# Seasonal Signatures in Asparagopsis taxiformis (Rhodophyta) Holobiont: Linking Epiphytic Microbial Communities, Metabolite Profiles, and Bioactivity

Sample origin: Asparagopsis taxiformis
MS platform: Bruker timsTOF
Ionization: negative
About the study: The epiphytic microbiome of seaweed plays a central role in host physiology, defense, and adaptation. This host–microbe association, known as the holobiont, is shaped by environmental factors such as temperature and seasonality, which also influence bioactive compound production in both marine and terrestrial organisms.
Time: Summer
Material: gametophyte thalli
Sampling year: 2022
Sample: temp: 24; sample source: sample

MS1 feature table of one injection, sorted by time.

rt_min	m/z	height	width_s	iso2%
7.52	221.1545	1.3e3	18	-
7.54	489.3072	2.3e3	10	-
7.54	549.3285	2.3e3	6	-
7.56	631.3255	2.1e3	5	-
7.58	645.3411	2.7e3	5	-
7.58	901.4615	1.5e3	19	-
7.62	401.1499	2.6e3	7	-
7.62	399.1518	2.5e3	6	-
7.62	701.2993	1.7e3	5	-
7.64	753.3720	3.1e3	5	-
7.66	339.2546	2.4e3	7	-
7.66	419.1514	2.2e3	41	-
7.68	353.2151	3.2e3	17	-
7.68	417.2107	3.2e3	12	-
7.70	433.2958	4.2e3	4	-
7.70	371.3168	2.4e3	6	-
7.70	647.3567	2.4e3	6	-
7.72	251.2019	2.1e3	7	-
7.72	269.2125	1.8e3	52	-
7.72	919.5040	1.2e3	7	-
7.74	887.4827	3.6e3	41	-
7.74	459.3110	2.4e3	5	-
7.76	539.3228	3.2e3	9	-
7.76	599.3438	3.2e3	10	-
7.78	469.2847	3.0e3	8	-
7.78	471.7565	1.5e3	10	-
7.80	647.4019	2.4e3	10	-
7.80	357.2538	2.2e3	5	-
7.82	263.1654	3.9e3	5	-
7.87	205.1601	3.8e3	8	-
7.87	420.2836	1.9e3	7	-
7.92	888.4874	1.8e3	36	-
7.94	759.4008	3.0e3	6	-
7.96	617.3550	3.4e3	7	-
7.99	557.4979	3.4e3	8	-
8.02	619.2347	3.3e3	5	-
8.02	257.2125	1.8e3	41	-
8.02	903.4778	1.8e3	39	-
8.04	885.4671	1.7e3	19	-
8.07	383.3172	2.4e3	7	-
8.07	889.4961	2.4e3	23	-
8.07	677.3076	2.1e3	5	-
8.09	443.3018	3.2e3	7	-
8.11	174.8411	2.6e3	228	-
8.11	661.3817	2.2e3	11	-
8.11	933.5240	1.6e3	8	-
8.11	619.3704	1.5e3	9	-
8.11	485.7736	1.4e3	11	-
8.12	528.1837	3.9e3	5	-
8.12	341.2701	3.7e3	5	-
8.14	637.3367	4.1e3	7	-
8.14	857.4744	3.2e3	6	-
8.14	797.4555	1.9e3	4	-
8.16	863.4653	4.3e3	6	-
8.16	785.3737	1.4e3	6	-
8.16	969.4084	1.2e3	12	-
8.18	517.3395	4.4e3	9	-
8.18	577.3600	4.3e3	7	-
8.18	495.3236	2.7e3	11	-
8.20	497.2125	3.8e3	8	-
8.20	513.2268	3.8e3	9	-
8.20	877.4797	3.3e3	9	-
8.20	1015.3944	1.8e3	22	-
8.22	511.2285	4.2e3	8	-
8.22	487.1838	4.1e3	9	-
8.22	499.2107	3.8e3	9	-
8.22	904.5175	3.2e3	24	-
8.22	236.1056	1.8e3	85	-
8.22	869.4745	1.7e3	30	-
8.22	967.4061	1.3e3	18	-
8.24	675.4327	4.4e3	5	-
8.29	481.3001	3.7e3	6	-
8.29	493.3002	2.7e3	11	-
8.29	221.1550	2.0e3	41	-
8.29	645.3855	1.5e3	8	-
8.31	905.5173	2.5e3	20	-
8.34	583.5131	4.1e3	9	-
8.34	559.4225	2.0e3	6	-
8.34	907.4641	1.8e3	18	-
8.36	144.9648	1.3e3	34	-
8.39	443.1420	3.4e3	38	-
8.39	294.1795	1.3e3	58	-
8.44	345.2833	2.0e3	44	-
8.44	327.2726	1.4e3	18	-
8.46	511.3280	2.3e3	20	-
8.46	381.1954	1.2e3	11	-
8.48	547.4220	2.7e3	11	-
8.48	644.4570	2.2e3	17	-
8.53	525.3436	4.0e3	29	-
8.55	609.5289	4.3e3	7	-
8.55	917.5278	1.9e3	18	-
8.55	677.4115	1.6e3	8	-
8.58	341.3070	3.6e3	8	-
8.58	779.4593	1.9e3	27	-
8.58	635.3652	1.7e3	10	-
8.60	489.3620	3.8e3	9	-
8.60	327.2910	2.9e3	5	-
8.60	343.2677	2.9e3	59	-
8.60	677.3680	2.6e3	7	-
8.60	433.3326	2.6e3	13	-
8.60	769.3198	1.9e3	5	-
8.62	435.3155	4.1e3	5	-
8.62	545.3891	3.4e3	7	-
8.62	427.3795	3.0e3	7	-
8.62	141.0168	1.3e3	22	-
8.62	308.1983	1.2e3	14	-
8.64	385.3075	3.8e3	5	-
8.64	953.4127	3.3e3	29	-
8.64	951.4113	2.9e3	29	-
8.64	631.5124	2.9e3	9	-
8.64	509.3301	2.4e3	8	-
8.64	585.8612	1.8e3	5	-
8.64	389.2738	1.5e3	34	-
8.72	637.4314	2.1e3	9	-
8.72	967.4275	2.0e3	20	-
8.75	467.2323	3.4e3	64	-
8.75	365.2184	2.5e3	45	-
8.75	597.5288	1.7e3	9	-
8.78	522.3833	3.1e3	21	-
8.78	1029.4092	2.5e3	19	-
8.78	675.3957	1.9e3	9	-
8.78	965.4277	1.7e3	17	-
8.78	381.1957	1.6e3	11	-
8.78	423.0272	1.1e3	9	-
8.81	341.2701	4.0e3	7	-
8.81	262.8215	1.3e3	42	-
8.84	428.3379	3.8e3	9	-
8.84	305.2482	3.3e3	17	-
8.84	681.1379	3.2e3	28	-
8.84	350.3062	2.6e3	15	-
8.84	403.2886	2.0e3	30	-
8.84	887.4361	1.7e3	7	-
8.84	414.3228	1.6e3	7	-
8.87	803.3076	4.2e3	7	-
8.87	659.1443	3.8e3	7	-
8.87	677.3682	1.9e3	7	-
8.87	891.4691	1.6e3	13	-
8.90	672.2930	4.5e3	24	-
8.90	681.4063	3.6e3	7	-
8.90	783.4803	3.1e3	32	-
8.90	771.2816	2.2e3	9	-
8.90	885.5034	1.8e3	23	-
8.90	468.2347	1.6e3	26	-
8.90	1013.4159	1.5e3	17	-
8.93	896.5427	4.3e3	7	-
8.93	655.4066	3.1e3	7	-
8.93	496.2809	2.3e3	32	-
8.93	527.8191	1.3e3	7	-
8.96	621.4042	3.4e3	9	-
8.96	897.8114	3.3e3	9	-
8.96	898.8159	3.2e3	7	-
8.96	323.2206	2.6e3	7	-
8.96	637.3358	2.4e3	15	-
8.96	476.2754	1.9e3	38	-
8.96	495.3173	1.7e3	11	-
9.00	702.3300	2.1e3	37	-
9.03	861.3911	3.9e3	17	-
9.03	686.5029	3.7e3	9	-
9.03	887.4220	2.4e3	8	-
9.03	638.4353	1.8e3	9	-
9.03	425.1852	1.8e3	64	-
9.03	668.3179	1.5e3	23	-
9.03	144.9648	1.5e3	32	-
9.03	517.2914	1.3e3	24	-
9.06	761.4517	4.0e3	8	-
9.06	823.5206	1.8e3	28	-
9.06	1017.3672	1.7e3	19	-
9.06	556.2997	1.4e3	21	-
9.06	456.2709	1.3e3	15	-
9.06	596.2003	1.3e3	11	-
9.09	411.1696	4.2e3	33	-
9.09	939.4242	3.4e3	26	-
9.09	635.1506	3.0e3	49	-
9.09	236.9164	1.5e3	26	-
9.12	923.3011	2.4e3	15	-
9.12	685.1347	2.2e3	53	-
9.12	1099.2910	1.9e3	11	-
9.12	605.2337	1.8e3	43	-
9.15	865.4063	3.5e3	19	-
9.15	683.1365	3.2e3	59	-
9.15	835.4821	2.9e3	8	-
9.15	689.5219	2.8e3	11	-
9.15	637.1483	2.6e3	48	-
9.15	923.8268	2.3e3	9	-
9.18	595.1973	4.5e3	39	-
9.18	541.8349	1.5e3	11	-
9.21	921.3909	3.5e3	8	-
9.21	547.4217	2.6e3	13	-
9.21	299.2595	1.2e3	23	-
9.21	369.3012	1.2e3	13	-
9.28	410.2663	2.4e3	71	-
9.31	616.4253	4.1e3	13	-
9.31	795.4822	3.3e3	11	-
9.31	825.5346	1.7e3	13	-
9.31	588.3416	1.4e3	45	-
9.31	688.5180	1.3e3	11	-
9.34	136.8917	4.3e3	43	-
9.34	441.2627	2.0e3	38	-
9.34	589.3379	1.9e3	47	-
9.37	427.3540	4.3e3	7	-
9.37	307.2647	3.9e3	15	-
9.37	652.4501	1.6e3	7	-
9.43	1109.3023	2.1e3	7	-
9.43	743.6399	1.8e3	11	-
9.43	797.4947	1.7e3	9	-
9.43	435.2560	1.1e3	11	-
9.47	703.4541	1.2e3	13	-
9.50	923.3927	3.9e3	9	-
9.50	369.3371	3.6e3	8	-
9.50	652.2865	3.2e3	13	-
9.50	997.3347	2.6e3	8	-
9.50	488.2564	2.0e3	8	-
9.50	226.8308	1.7e3	13	-
9.50	612.2720	1.7e3	9	-
9.50	196.9107	1.6e3	24	-
9.50	556.2673	1.5e3	7	-
9.50	688.4853	1.5e3	9	-
9.50	345.2829	1.4e3	13	-
9.50	435.2975	1.2e3	19	-
9.53	715.4573	4.0e3	11	-
9.53	701.4425	2.2e3	18	-
9.53	638.2723	2.0e3	8	-
9.53	442.3904	1.8e3	7	-
9.53	555.8497	1.5e3	15	-
9.53	443.1405	1.2e3	21	-
9.56	865.4000	3.9e3	11	-
9.56	328.2859	2.7e3	11	-
9.56	734.3089	2.2e3	7	-
9.56	869.4542	1.8e3	7	-
9.56	704.4689	1.8e3	9	-
9.56	632.4561	1.7e3	7	-
9.59	603.4309	4.1e3	9	-
9.59	767.9025	4.0e3	7	-
9.59	768.0358	3.6e3	7	-
9.59	768.3199	3.4e3	7	-
9.59	768.1123	3.2e3	7	-
9.61	614.4463	4.1e3	9	-
9.61	798.3846	2.3e3	16	-
9.61	470.9692	2.1e3	9	-
9.61	867.4677	1.8e3	9	-
9.64	395.3167	3.6e3	7	-
9.64	717.4723	2.1e3	52	-
9.64	865.4672	1.7e3	9	-
9.64	530.4661	1.3e3	7	-
9.68	782.3901	2.7e3	7	-
9.68	867.4089	2.3e3	18	-
9.68	897.5378	2.0e3	43	-
9.68	587.2141	2.0e3	18	-
9.68	679.4508	1.8e3	18	-
9.71	625.5598	3.9e3	9	-
9.71	651.4945	3.5e3	8	-
9.71	669.6222	3.3e3	13	-
9.71	925.4090	2.4e3	11	-
9.71	423.4209	2.4e3	80	-
9.71	653.4279	2.3e3	26	-
9.74	666.3028	4.3e3	17	-
9.74	688.4837	2.0e3	17	-
9.74	221.1546	1.8e3	123	-
9.74	840.5547	1.4e3	15	-
9.74	236.1056	1.4e3	53	-
9.74	705.4713	1.3e3	15	-
9.77	536.2947	3.1e3	17	-
9.77	345.0156	2.9e3	15	-
9.77	634.2780	1.5e3	8	-
9.77	677.2813	1.5e3	15	-
9.80	305.0036	3.7e3	17	-
9.80	365.3425	2.5e3	11	-
9.80	493.3913	2.3e3	8	-
9.80	953.5833	1.8e3	17	-
9.80	678.2782	1.7e3	13	-
9.80	883.5245	1.6e3	11	-
9.83	805.5123	3.3e3	9	-
9.83	639.4940	3.1e3	7	-
9.83	839.5517	2.8e3	21	-
9.83	628.4617	2.8e3	9	-
9.83	448.2451	2.1e3	7	-
9.83	556.2687	1.9e3	60	-
9.83	647.2179	1.7e3	23	-
9.83	652.2868	1.7e3	7	-
9.83	528.2708	1.6e3	7	-
9.83	560.2785	1.6e3	11	-
9.83	491.3232	1.5e3	15	-
9.86	473.2823	2.5e3	9	-
9.86	885.5563	1.4e3	15	-
9.86	418.3425	1.3e3	17	-
9.89	587.4358	2.4e3	11	-
9.93	919.4441	2.4e3	40	-
9.93	917.4414	2.1e3	28	-
9.96	668.4924	2.4e3	7	-
9.96	688.2696	1.2e3	19	-
9.99	653.3760	3.0e3	15	-
9.99	649.2166	2.2e3	21	-
10.02	630.4773	3.6e3	13	-
10.02	555.2672	3.6e3	122	-
10.02	771.5076	2.6e3	13	-
10.02	516.3701	2.1e3	8	-
10.02	665.4898	2.0e3	39	-
10.05	629.4459	3.2e3	8	-
10.05	406.2888	2.9e3	88	-
10.05	421.2813	2.4e3	77	-
10.11	832.3242	3.7e3	34	-
10.11	626.2711	3.4e3	13	-
10.11	619.4226	3.3e3	8	-
10.11	140.9862	2.1e3	8	-
10.11	654.5133	1.7e3	8	-
10.11	345.2822	1.3e3	13	-
10.11	688.7804	1.1e3	13	-
10.15	313.0791	4.0e3	8	-
10.15	481.3024	2.7e3	121	-
10.15	818.3085	2.6e3	36	-
10.15	466.3098	2.0e3	32	-
10.15	550.4480	1.8e3	13	-
10.15	907.3748	1.7e3	11	-
10.15	688.3821	1.7e3	43	-
10.15	463.2745	1.5e3	19	-
10.15	519.3067	1.5e3	23	-
10.15	689.4847	1.5e3	23	-
10.15	714.3396	1.3e3	11	-
10.15	885.5502	1.2e3	8	-
10.18	734.3098	3.0e3	9	-
10.18	1035.5103	2.5e3	28	-
10.18	697.6540	2.0e3	17	-
10.18	526.3130	1.9e3	58	-
10.18	521.3033	1.4e3	9	-
10.21	807.5267	3.6e3	19	-
10.21	833.5453	3.0e3	11	-
10.21	931.3717	2.1e3	13	-
10.21	689.2872	1.6e3	17	-
10.21	1034.5137	1.4e3	11	-
10.21	689.1968	1.2e3	11	-
10.24	441.2628	4.5e3	36	-
10.24	643.4615	4.2e3	11	-
10.24	393.3738	2.3e3	19	-
10.24	688.9847	1.6e3	43	-
10.24	688.8150	1.1e3	17	-
10.27	847.4990	4.2e3	9	-
10.27	859.5592	3.3e3	8	-
10.27	603.4661	2.7e3	15	-
10.27	965.4341	2.0e3	25	-
10.27	689.0487	1.4e3	26	-
10.30	887.4480	2.8e3	25	-
10.30	582.3587	2.1e3	127	-
10.30	367.2625	1.3e3	32	-
10.30	484.3056	1.3e3	11	-
10.33	789.4786	4.6e3	8	-
10.33	407.3537	4.4e3	9	-
10.33	696.5250	3.4e3	9	-
10.33	679.2763	2.1e3	66	-
10.33	641.3068	2.0e3	15	-
10.33	1033.5098	2.0e3	25	-
10.33	677.2814	1.9e3	25	-
10.33	689.1159	1.6e3	38	-
10.33	688.4352	1.5e3	26	-
10.33	688.2017	1.3e3	17	-
10.33	689.0951	1.3e3	15	-
10.33	523.3350	1.3e3	21	-
10.33	688.0295	1.2e3	13	-
10.37	332.2965	3.8e3	17	-
10.37	733.5014	3.2e3	21	-
10.37	405.0373	3.1e3	15	-
10.37	536.2946	1.5e3	11	-
10.37	171.1028	1.4e3	17	-
10.37	688.9582	1.3e3	28	-
10.40	549.1539	4.5e3	9	-
10.40	573.1994	3.6e3	9	-
10.40	557.1861	3.5e3	9	-
10.40	561.1812	3.3e3	8	-
10.40	551.1525	3.0e3	8	-
10.40	515.1759	2.9e3	9	-
10.40	511.1798	2.8e3	9	-
10.40	889.4514	2.7e3	23	102
10.40	621.4822	2.4e3	58	-
10.40	547.1562	2.2e3	8	-
10.40	571.2028	1.9e3	8	-
10.40	688.2177	1.5e3	32	-
10.40	689.4211	1.2e3	11	-
10.40	703.3359	1.2e3	9	-
10.43	893.4459	3.7e3	8	-
10.43	911.5519	3.0e3	15	-
10.43	826.5237	2.4e3	13	-
10.43	760.6214	1.9e3	38	-
10.43	569.2370	1.5e3	11	-
10.46	779.4966	4.2e3	17	-
10.46	724.4568	4.1e3	106	-
10.46	548.4247	3.9e3	106	-
10.46	905.4416	2.9e3	8	-
10.46	770.4923	2.9e3	28	-
10.46	897.5363	2.2e3	15	-
10.46	487.3656	1.8e3	62	-
10.46	489.3804	1.6e3	71	-
10.46	688.1663	1.3e3	26	-
10.49	780.5144	3.3e3	17	-
10.49	915.5978	2.1e3	11	-
10.49	299.2597	1.8e3	62	-
10.49	756.5636	1.5e3	8	-
10.49	688.8644	1.5e3	26	-
10.49	625.3991	1.4e3	13	-
10.52	525.3107	4.1e3	129	-
10.52	365.2650	3.9e3	38	-
10.52	523.3939	3.5e3	66	-
